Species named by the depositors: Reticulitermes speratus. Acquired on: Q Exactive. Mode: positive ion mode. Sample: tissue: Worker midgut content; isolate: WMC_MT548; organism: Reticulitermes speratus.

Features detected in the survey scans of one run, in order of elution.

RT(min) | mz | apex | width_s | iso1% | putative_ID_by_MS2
36.77 | 605.4548 | 2.1e6 | 12 | 38 |
36.77 | 589.4804 | 8.3e5 | 14 | 36 |
36.77 | 612.4751 | 6.7e5 | 10 | - |
36.77 | 799.6070 | 3.3e5 | 10 | 93 |
36.77 | 878.5871 | 2.7e5 | 17 | 53 |
36.77 | 872.5704 | 2.3e5 | 12 | 51 |
36.77 | 894.5611 | 2.3e5 | 12 | 89 |
36.77 | 947.5925 | 1.9e5 | 12 | 50 |
36.81 | 788.5422 | 2.7e5 | 14 | 43 |
36.81 | 788.5566 | 2.3e5 | 17 | - |
36.81 | 624.2366 | 2.1e5 | 12 | 51 |
36.81 | 910.5255 | 2.1e5 | 12 | 52 |
36.81 | 926.4972 | 1.9e5 | 14 | 59 |
36.87 | 814.6330 | 7.1e5 | 19 | 53 | PC 38:2, C46H88NO8P [M+H]+
36.91 | 728.5599 | 6.6e6 | 11 | 49 | C41H79NO7P+
36.91 | 750.5416 | 1.4e6 | 11 | 44 |
36.91 | 766.5154 | 1.1e6 | 11 | 39 |
36.91 | 784.5269 | 2.9e5 | 11 | - |
36.91 | 788.4985 | 2.2e5 | 11 | 52 |
36.91 | 772.5243 | 2.0e5 | 13 | 33 |
36.95 | 609.5932 | 5.3e5 | 11 | 39 |
36.95 | 768.5530 | 2.8e5 | 13 | 55 |
36.99 | 754.5754 | 2.5e6 | 13 | 50 |
36.99 | 776.5577 | 4.9e5 | 13 | 55 |
36.99 | 792.5308 | 3.5e5 | 13 | 52 |
37.02 | 720.5544 | 3.6e5 | 11 | 46 | PE 34:0, C39H78NO8P [M+H]+
37.06 | 736.6093 | 2.0e5 | 36 | - |
37.09 | 701.5967 | 3.2e5 | 20 | 43 |
37.12 | 776.6169 | 6.6e5 | 19 | 49 | PC 35:0, C43H86NO8P [M+H]+
37.12 | 716.5594 | 2.4e5 | 34 | 46 | C40H79NO7P+
37.16 | 730.5755 | 4.6e6 | 11 | 43 |
37.16 | 752.5568 | 9.2e5 | 11 | 44 |
37.20 | 566.5510 | 5.1e5 | 22 | 41 |
37.20 | 604.5070 | 2.4e5 | 22 | 39 |
37.24 | 590.5512 | 3.1e5 | 11 | 57 |
37.24 | 846.4947 | 3.0e5 | 13 | 43 |
37.24 | 646.5168 | 2.0e5 | 13 | - |
37.24 | 593.4545 | 1.9e5 | 13 | 44 |
37.24 | 852.5057 | 1.8e5 | 13 | 43 |
37.24 | 760.5866 | 1.7e5 | 13 | - | PC 34:1, C42H82NO8P [M+H]+
